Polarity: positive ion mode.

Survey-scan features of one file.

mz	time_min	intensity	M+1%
381.329	17.57	2.2e1	-
651.645	17.58	6.0e1	-
696.633	17.58	4.9e1	-
480.451	17.58	4.0e1	-
585.502	17.58	3.8e1	-
683.618	17.58	3.7e1	-
385.291	17.58	2.2e1	-
509.477	17.59	3.6e1	-
724.686	17.59	3.5e1	-
598.630	17.59	3.4e1	-
146.981	17.60	6.4e1	-
800.826	17.60	1.3e1	-
102.127	17.61	6.6e1	-
640.570	17.61	4.8e1	-
103.957	17.61	3.7e1	-
686.427	17.61	2.9e1	-
637.642	17.62	5.7e1	-
728.695	17.62	4.1e1	-
326.874	17.62	2.6e1	-
545.468	17.62	2.4e1	-
1043.803	17.62	2.2e1	-
909.783	17.62	2.0e1	-
452.408	17.62	1.4e1	-
734.776	17.63	6.9e1	-
938.755	17.63	4.1e1	-
626.648	17.63	3.7e1	-
715.700	17.63	2.9e1	-
804.803	17.63	2.3e1	-
598.816	17.63	2.2e1	-
614.564	17.64	6.1e1	-
510.506	17.64	5.0e1	-
694.708	17.64	4.9e1	-
870.765	17.64	4.8e1	-
938.766	17.64	4.7e1	-
509.486	17.64	3.1e1	-
478.425	17.64	2.6e1	-
468.454	17.64	2.2e1	-
762.807	17.64	2.1e1	-
754.694	17.64	2.1e1	-
764.523	17.64	1.8e1	-
469.919	17.65	6.2e1	-
771.835	17.65	3.8e1	-
624.835	17.65	1.6e1	-
216.918	17.65	1.4e1	-
802.771	17.66	6.4e1	-
625.625	17.66	5.7e1	-
741.885	17.66	4.9e1	-
712.667	17.66	4.2e1	-
1314.733	17.66	4.0e1	-
537.913	17.66	3.8e1	-
1210.724	17.66	2.6e1	-
940.798	17.66	2.5e1	-
447.893	17.66	2.4e1	-
1007.736	17.66	2.1e1	-
854.816	17.66	1.6e1	-
700.658	17.67	5.5e1	-
671.611	17.67	5.2e1	-
673.879	17.67	4.3e1	-
1074.738	17.67	4.1e1	-
677.686	17.67	3.9e1	-
650.837	17.67	2.4e1	-
1139.754	17.67	1.8e1	-
420.884	17.67	1.6e1	-
363.929	17.67	1.4e1	-
672.860	17.67	1.4e1	-
1246.761	17.67	5.1e1	-
1382.699	17.67	3.4e1	-
543.454	17.67	3.2e1	-
896.812	17.67	2.3e1	-
871.765	17.67	2.1e1	-
1179.758	17.67	1.7e1	-
613.544	17.68	4.7e1	-
710.676	17.68	4.4e1	-
698.641	17.68	3.8e1	-
421.331	17.68	3.5e1	-
542.567	17.68	3.3e1	-
431.919	17.68	3.0e1	-
782.730	17.68	1.5e1	-
637.622	17.69	7.0e1	-
809.850	17.69	5.4e1	-
720.714	17.69	5.3e1	-
643.583	17.69	5.3e1	-
877.844	17.69	4.3e1	-
740.700	17.69	3.1e1	-
1278.718	17.69	2.8e1	-
294.937	17.69	2.6e1	-
582.862	17.69	2.2e1	-
1043.779	17.69	2.1e1	-
1075.752	17.69	1.5e1	-
600.539	17.70	6.6e1	-
586.528	17.70	5.5e1	-
508.484	17.70	5.5e1	-
569.578	17.70	4.3e1	-
506.465	17.70	3.8e1	-
742.714	17.70	3.5e1	-
1013.834	17.70	3.4e1	-
497.481	17.70	2.2e1	-
651.651	17.71	5.9e1	-
655.582	17.71	4.7e1	-
741.858	17.71	4.7e1	-
605.896	17.71	4.3e1	-
1217.787	17.71	2.6e1	-
601.542	17.72	7.0e1	-
642.577	17.72	7.0e1	-
525.511	17.72	4.8e1	-
338.338	17.72	3.1e1	-
818.779	17.72	1.9e1	-
341.263	17.72	1.6e1	-
496.478	17.72	5.8e1	-
714.683	17.72	5.1e1	-
657.587	17.72	4.9e1	-
517.433	17.72	2.9e1	-
1450.695	17.72	2.0e1	-
1414.677	17.72	1.9e1	-
563.522	17.73	6.7e1	-
547.490	17.73	5.5e1	-
583.596	17.73	5.0e1	-
509.476	17.73	4.5e1	-
687.652	17.73	4.2e1	-
406.328	17.73	3.9e1	-
748.740	17.73	3.1e1	-
579.558	17.74	7.1e1	-
520.484	17.74	5.8e1	-
716.687	17.74	5.6e1	-
714.668	17.74	5.3e1	-
559.484	17.74	5.2e1	-
508.476	17.74	5.0e1	-
945.814	17.74	3.2e1	-
514.535	17.74	2.7e1	-
446.885	17.74	2.7e1	-
326.877	17.74	2.3e1	-
686.416	17.74	2.0e1	-
647.616	17.75	7.2e1	-
706.722	17.75	6.3e1	-
546.490	17.75	5.8e1	-
597.608	17.75	5.6e1	-
570.584	17.75	5.3e1	-
521.467	17.75	4.7e1	-
401.936	17.75	3.4e1	-
443.332	17.75	2.5e1	-
523.491	17.76	4.3e1	-
716.701	17.76	4.3e1	-
877.836	17.76	3.7e1	-
571.598	17.76	2.1e1	-
841.771	17.76	1.6e1	-
659.616	17.77	6.8e1	-
677.652	17.77	6.3e1	-
734.770	17.77	6.3e1	-
754.716	17.77	2.6e1	-
670.616	17.78	6.6e1	-
629.565	17.78	6.1e1	-
587.515	17.78	5.9e1	-
558.495	17.78	5.2e1	-
657.595	17.78	4.6e1	-
663.448	17.78	2.4e1	-
537.897	17.78	4.1e1	-
545.468	17.78	3.5e1	-
702.679	17.79	6.0e1	-
661.638	17.79	5.5e1	-
341.262	17.79	1.8e1	-
152.953	17.82	6.4e1	-
107.961	17.82	5.4e1	-
103.507	17.82	5.0e1	-
117.960	17.82	4.7e1	-
109.963	17.83	5.6e1	-
272.887	17.83	5.4e1	-
313.901	17.83	5.1e1	-
263.868	17.83	3.2e1	-
124.958	17.83	4.5e1	-
178.992	17.83	4.3e1	-
239.884	17.85	5.0e1	-
122.966	17.85	2.0e1	-
420.786	17.86	5.4e1	-
434.713	17.86	2.8e1	-
110.522	17.87	4.1e1	-
360.797	17.88	1.7e1	-
294.863	17.89	5.2e1	-
429.733	17.89	1.5e1	-
133.928	17.89	6.9e1	-
293.855	17.89	6.3e1	-
254.913	17.89	5.2e1	-
129.950	17.89	2.9e1	-
155.983	17.90	4.1e1	-
277.860	17.90	3.4e1	-
256.893	17.90	3.2e1	-
117.933	17.90	2.5e1	-
392.794	17.90	2.0e1	-
127.452	17.91	2.0e1	-
509.722	17.91	1.2e1	-
126.964	17.92	4.7e1	-
102.012	17.92	1.0e1	-
171.994	17.93	7.1e1	-
109.022	17.93	2.5e1	-
160.962	17.93	1.6e1	-
163.989	17.94	2.4e1	-
145.932	17.94	4.6e1	-
180.988	17.94	2.1e1	-
144.981	17.95	4.9e1	-
146.977	17.95	3.8e1	-
402.816	17.95	1.5e1	-
171.990	17.96	7.0e1	-
338.842	17.96	6.7e1	-
185.960	17.96	6.3e1	-
350.869	17.96	3.6e1	-
136.459	17.96	2.4e1	-
103.958	17.96	1.7e1	-
145.982	17.96	1.6e1	-
583.696	17.96	1.4e1	-
127.455	17.97	2.1e1	-
225.891	17.97	1.8e1	-
210.922	17.98	6.3e1	-
305.867	17.98	5.7e1	-
335.871	17.98	2.0e1	-
507.729	17.98	2.0e1	-
307.858	17.98	1.8e1	-
206.432	17.98	1.8e1	-
134.473	17.98	1.7e1	-
422.779	17.98	1.6e1	-
276.904	17.98	1.0e1	-
310.852	17.99	4.7e1	-
115.965	17.99	3.6e1	-
138.990	17.99	2.6e1	-
578.663	17.99	2.3e1	-
351.870	17.99	1.7e1	-
211.930	17.99	1.6e1	-
556.693	17.99	1.6e1	-
308.867	17.99	1.5e1	-
122.962	17.99	1.3e1	-
528.700	17.99	1.1e1	-
385.825	17.99	7.2e1	-
414.744	17.99	6.0e1	-
386.832	17.99	5.5e1	-
131.972	17.99	2.7e1	-
246.404	17.99	1.2e1	-
223.908	18.00	3.4e1	-
133.971	18.00	3.0e1	-
166.448	18.00	1.5e1	-
124.957	18.00	1.0e1	-
246.867	18.01	6.9e1	-
275.885	18.01	3.8e1	-
531.750	18.01	2.6e1	-
185.919	18.01	2.1e1	-
148.467	18.01	1.8e1	-
165.447	18.02	6.2e1	21
410.776	18.02	3.4e1	-
225.897	18.02	2.0e1	-
574.672	18.02	1.7e1	-
310.848	18.03	5.5e1	30
305.865	18.03	5.4e1	-
300.889	18.03	1.9e1	-
224.904	18.03	1.5e1	-
276.897	18.04	2.5e1	-
291.859	18.04	1.7e1	-
122.965	18.04	1.3e1	-
573.672	18.05	1.5e1	-
112.959	18.05	5.2e1	-
259.889	18.05	3.0e1	-
415.750	18.05	2.9e1	-
304.887	18.05	2.8e1	-
451.776	18.05	2.6e1	-
174.448	18.05	1.5e1	-
515.693	18.05	1.2e1	-
127.449	18.05	1.2e1	-
223.910	18.06	2.7e1	-
126.960	18.06	2.1e1	-
174.453	18.06	1.9e1	-
413.774	18.06	1.5e1	-
147.967	18.07	6.7e1	-
310.843	18.07	5.1e1	-
236.944	18.07	2.8e1	-
144.937	18.07	2.1e1	-
127.455	18.07	1.6e1	-
165.448	18.09	5.7e1	-
579.674	18.09	1.9e1	-
115.968	18.10	5.3e1	-
332.883	18.10	2.1e1	-
184.982	18.11	2.2e1	-
131.969	18.11	2.0e1	-
134.474	18.11	1.5e1	-
153.942	18.13	2.2e1	-
100.508	18.13	2.2e1	-
117.931	18.13	2.1e1	-
451.804	18.13	1.3e1	-
408.787	18.14	2.6e1	-
136.462	18.14	1.0e1	-
156.967	18.15	2.1e1	-
260.874	18.15	1.6e1	-
186.960	18.16	6.6e1	-
117.961	18.16	1.8e1	-
103.955	18.16	1.3e1	-
114.968	18.17	5.7e1	-
140.959	18.17	2.3e1	-
191.932	18.18	1.1e1	-
149.950	18.19	2.1e1	-
111.970	18.21	4.7e1	-
131.933	18.21	1.4e1	-
415.745	18.21	1.2e1	-
234.944	18.22	4.4e1	-
131.931	18.24	1.7e1	-
126.973	18.24	1.5e1	-
160.974	18.24	1.1e1	-
247.869	18.24	1.1e1	-
142.961	18.25	5.6e1	-
410.768	18.25	2.4e1	-
256.886	18.25	1.8e1	-
145.934	18.26	4.7e1	-
118.941	18.26	1.8e1	-
293.844	18.27	3.2e1	-
241.877	18.27	2.2e1	-
210.918	18.27	1.4e1	-
299.904	18.27	1.1e1	-
186.958	18.27	5.9e1	-
338.847	18.27	3.9e1	-
117.940	18.27	3.1e1	-
140.952	18.27	1.3e1	-
246.861	18.28	6.1e1	-
385.824	18.29	1.2e1	-
159.968	18.30	5.0e1	-
156.963	18.31	1.5e1	-
165.446	18.31	1.1e1	-
143.959	18.32	3.7e1	-
263.868	18.32	2.6e1	-
131.971	18.32	1.6e1	-
125.966	18.32	1.0e1	-
186.954	18.33	4.6e1	-
363.783	18.33	1.8e1	-
146.936	18.33	1.8e1	-
310.843	18.34	3.3e1	-
100.506	18.34	1.0e1	-
210.920	18.37	1.5e1	-
140.996	18.37	1.3e1	-
154.982	18.38	3.7e1	-
293.842	18.38	2.2e1	-
408.787	18.38	1.7e1	-
111.021	18.38	1.4e1	-
385.830	18.39	1.1e1	-
144.984	18.41	1.2e1	-
118.943	18.42	4.3e1	-
259.877	18.43	1.7e1	-
275.887	18.45	1.9e1	-
110.017	18.45	1.0e1	-
143.961	18.48	3.4e1	-
246.863	18.49	3.2e1	-
145.929	18.49	4.4e1	-
107.949	18.49	1.9e1	-
100.932	18.49	1.7e1	-
128.951	18.50	5.1e1	-
118.945	18.51	5.0e1	-
170.899	18.53	1.0e1	-
159.967	18.54	3.2e1	-
114.972	18.54	1.8e1	-
142.963	18.56	3.6e1	-
195.919	18.59	1.4e1	-
303.880	18.60	1.4e1	-
258.889	18.61	4.2e1	-
114.968	18.61	1.8e1	-
186.957	18.64	3.5e1	-
146.939	18.64	2.5e1	-
414.749	18.64	1.2e1	-
163.944	18.66	1.1e1	-
139.962	18.70	3.3e1	-
408.788	18.70	1.7e1	-
118.943	18.71	6.9e1	-
143.957	18.71	3.6e1	-
258.886	18.71	3.5e1	-
262.853	18.71	1.1e1	-
145.935	18.73	4.4e1	-
193.922	18.77	2.4e1	-
262.857	18.77	1.2e1	-
100.931	18.79	1.7e1	-
241.881	18.80	1.1e1	-
408.795	18.81	1.3e1	-
258.884	18.82	2.8e1	-
107.949	18.82	2.3e1	-
135.945	18.85	3.6e1	-
163.940	18.85	1.8e1	-
159.966	18.88	2.1e1	-
117.935	18.89	4.6e1	-
156.965	18.92	1.0e1	-
116.960	18.93	1.0e1	-
338.840	18.94	1.1e1	-
163.097	18.95	1.2e1	-
112.949	18.96	1.0e1	-
143.960	18.97	3.3e1	-
107.951	18.98	2.6e1	-
100.933	18.99	1.7e1	-
258.882	19.00	2.3e1	-
145.930	19.01	4.5e1	-
143.956	19.01	3.6e1	-
114.968	19.02	1.5e1	-
186.956	19.03	3.1e1	-
263.868	19.04	1.7e1	-
117.935	19.05	4.8e1	-
128.950	19.05	4.7e1	-
143.960	19.05	3.2e1	-
193.919	19.06	1.5e1	-
149.953	19.07	1.1e1	-
126.942	19.07	1.1e1	-
246.860	19.10	1.0e1	-
107.954	19.12	2.3e1	-
